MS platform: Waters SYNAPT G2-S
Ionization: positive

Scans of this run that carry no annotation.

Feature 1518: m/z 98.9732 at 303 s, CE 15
Product m/z             relative abundance [%]
54.7059                 42
55.2762                 100
71.2255                 57
94.1627                 51

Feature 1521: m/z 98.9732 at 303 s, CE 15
Product m/z             relative abundance [%]
50.5676                 43
50.7805                 25
53.8168                 46
63.8319                 100
88.9704                 54
97.2246                 27

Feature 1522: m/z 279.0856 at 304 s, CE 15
Product m/z             relative abundance [%]
77.0350                 10
100.0460                5
115.0547                7
122.1049                10
129.0639                3
134.9012                4
153.0661                4
154.0700                8
172.0332                5
173.0473                10
183.0290                9
183.0342                8
190.1052                4
201.0407                100
201.1014                6
202.0409                7
202.0457                7
225.8588                3
240.9775                6
247.1395                3
279.0846                57

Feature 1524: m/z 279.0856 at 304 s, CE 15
Product m/z             relative abundance [%]
95.0039                 24
124.0648                4
129.0666                10
134.0212                8
147.0334                4
155.0764                9
168.0772                5
171.0334                9
172.0340                8
173.0487                26
174.0465                6
183.0311                15
198.9741                11
201.0382                26
201.0431                100
202.0464                39
223.0442                16
279.0869                89

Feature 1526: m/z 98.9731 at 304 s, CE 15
Product m/z             relative abundance [%]
50.6708                 24
61.2121                 47
67.1051                 100
72.7078                 41
91.7509                 72

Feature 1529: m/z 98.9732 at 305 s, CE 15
Product m/z             relative abundance [%]
66.6962                 35
70.2746                 35
83.7211                 93
84.2949                 100
89.2712                 44
92.1032                 88
95.8627                 56

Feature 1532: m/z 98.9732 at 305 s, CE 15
Product m/z             relative abundance [%]
52.2303                 53
67.4880                 29
79.8070                 100

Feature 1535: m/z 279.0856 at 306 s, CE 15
Product m/z             relative abundance [%]
77.0369                 8
117.8688                9
137.1263                6
140.0558                3
152.1250                14
154.0696                3
154.0773                3
171.0335                3
171.9565                5
173.0475                8
183.0295                14
201.0412                100
202.0433                19
202.0495                14
279.0896                17

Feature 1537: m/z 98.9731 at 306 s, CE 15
Product m/z             relative abundance [%]
65.9170                 27
73.0500                 29
89.9336                 48
95.8826                 100

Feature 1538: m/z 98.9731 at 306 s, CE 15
Product m/z             relative abundance [%]
62.5483                 20
64.6766                 23
93.9850                 100

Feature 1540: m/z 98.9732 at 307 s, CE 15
Product m/z             relative abundance [%]
61.4658                 100

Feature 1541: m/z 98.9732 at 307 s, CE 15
Product m/z             relative abundance [%]
58.3075                 100

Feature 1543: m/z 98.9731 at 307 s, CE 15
Product m/z             relative abundance [%]
53.7243                 47
59.8360                 53
73.4496                 25
83.0108                 43
95.0896                 100
96.4180                 62

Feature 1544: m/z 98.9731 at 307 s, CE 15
Product m/z             relative abundance [%]
69.5567                 100

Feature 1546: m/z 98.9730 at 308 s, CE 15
Product m/z             relative abundance [%]
69.9957                 100
76.3797                 45
88.8131                 73
93.7821                 74

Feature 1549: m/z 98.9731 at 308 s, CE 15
Product m/z             relative abundance [%]
68.8190                 43
74.8751                 32
82.3295                 57
87.9021                 30
90.1744                 100

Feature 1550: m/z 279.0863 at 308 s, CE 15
Product m/z             relative abundance [%]
133.0190                9
170.0267                13
171.0336                10
173.0445                2
173.0499                11
201.0424                100
223.0514                6
279.0870                77

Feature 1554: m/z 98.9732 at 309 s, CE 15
Product m/z             relative abundance [%]
52.5921                 28
54.3119                 32
55.8950                 32
60.0372                 22
68.7918                 43
75.4007                 100
80.6806                 20
83.4999                 75
91.4760                 38

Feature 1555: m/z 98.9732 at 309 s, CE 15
Product m/z             relative abundance [%]
71.2738                 80
93.2116                 100

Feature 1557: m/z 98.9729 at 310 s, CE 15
Product m/z             relative abundance [%]
65.0092                 27
77.1122                 32
93.0290                 100

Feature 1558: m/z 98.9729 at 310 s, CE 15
Product m/z             relative abundance [%]
50.1052                 100

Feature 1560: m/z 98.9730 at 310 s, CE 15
Product m/z             relative abundance [%]
59.4199                 100
83.0598                 19
95.7941                 58

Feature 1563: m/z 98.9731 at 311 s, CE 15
Product m/z             relative abundance [%]
72.4796                 82
74.5714                 32
79.4449                 100
94.5959                 40

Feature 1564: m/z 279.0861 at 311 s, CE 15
Product m/z             relative abundance [%]
101.9679                21
106.0668                5
127.1559                5
127.9552                9
135.0283                4
152.0575                3
154.0699                6
170.0260                23
171.0293                4
171.0349                8
172.0312                6
174.0522                7
184.1045                8
198.1296                6
198.9679                6
201.0416                100
202.0433                6
203.9859                19
229.1023                5
263.7265                4
271.2502                6
279.0862                83

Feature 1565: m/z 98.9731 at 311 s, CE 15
Product m/z             relative abundance [%]
53.8473                 100

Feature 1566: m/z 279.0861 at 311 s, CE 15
Product m/z             relative abundance [%]
50.9872                 7
77.0383                 18
95.0006                 6
128.0580                19
154.0737                4
170.0220                18
171.0350                11
199.9734                6
201.0419                100
202.0465                29
202.0524                11
202.1893                6
203.0511                12
219.0506                6
225.0847                4
240.9803                4
279.0844                42

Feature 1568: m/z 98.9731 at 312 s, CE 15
Product m/z             relative abundance [%]
68.5795                 50
76.4663                 100
78.0802                 56
80.5628                 96
91.8078                 35

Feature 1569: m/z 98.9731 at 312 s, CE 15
Product m/z             relative abundance [%]
62.7369                 100
78.1471                 83

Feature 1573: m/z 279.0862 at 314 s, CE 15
Product m/z             relative abundance [%]
98.9750                 10
129.0662                16
133.9091                3
133.9584                6
153.0661                7
154.0747                13
171.0321                15
173.0474                13
174.0495                5
184.0363                11
198.9703                5
201.0414                100
202.0436                11
219.0539                8
220.0578                5
240.9772                12
260.1678                16
279.0865                91

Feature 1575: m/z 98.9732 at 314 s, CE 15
Product m/z             relative abundance [%]
51.0137                 81
88.6202                 100

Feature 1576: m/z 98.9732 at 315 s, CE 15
Product m/z             relative abundance [%]
56.3811                 41
87.9967                 100
92.4078                 19
92.4799                 17

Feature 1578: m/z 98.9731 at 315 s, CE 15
Product m/z             relative abundance [%]
52.0940                 43
55.7329                 100
58.3017                 56
80.5766                 43
81.4658                 43

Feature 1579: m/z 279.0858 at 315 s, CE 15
Product m/z             relative abundance [%]
98.9743                 3
128.0602                3
139.0538                6
146.1424                6
149.1037                3
154.0750                8
156.9599                4
171.0321                5
173.0472                14
174.0464                5
183.0286                10
183.0345                1
183.8960                5
201.0410                100
202.0432                8
202.0488                2
203.0486                2
240.9821                2
247.1164                3
252.1196                2
266.7262                5
279.0881                87

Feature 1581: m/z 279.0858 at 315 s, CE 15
Product m/z             relative abundance [%]
63.0436                 4
128.0608                19
129.0687                4
154.0764                16
171.0303                9
171.0338                17
173.0451                4
177.8907                13
183.0330                3
201.0420                81
201.9089                5
202.0418                4
203.0437                12
223.1257                5
279.0868                100

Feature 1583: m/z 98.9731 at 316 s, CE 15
Product m/z             relative abundance [%]
50.3319                 52
60.5499                 35
81.4263                 100
82.4205                 52

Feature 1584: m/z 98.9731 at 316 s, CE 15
Product m/z             relative abundance [%]
55.5245                 100
73.9372                 38

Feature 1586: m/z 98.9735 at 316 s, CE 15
Product m/z             relative abundance [%]
53.5620                 22
53.6026                 100
80.1290                 48
93.2947                 65

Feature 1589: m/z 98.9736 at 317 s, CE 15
Product m/z             relative abundance [%]
54.6703                 35
72.8876                 32
73.7183                 14
80.7548                 100
81.2753                 28

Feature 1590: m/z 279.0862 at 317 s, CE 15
Product m/z             relative abundance [%]
133.0165                4
161.8969                3
171.0317                4
171.7943                2
183.0345                5
185.0963                5
192.1197                9
198.9708                7
199.0273                3
199.8488                2
200.9601                3
201.0407                100
202.0464                3
245.2850                3
247.1370                3
252.1171                4
279.0853                62

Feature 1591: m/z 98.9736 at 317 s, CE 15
Product m/z             relative abundance [%]
70.0717                 100
78.6277                 65
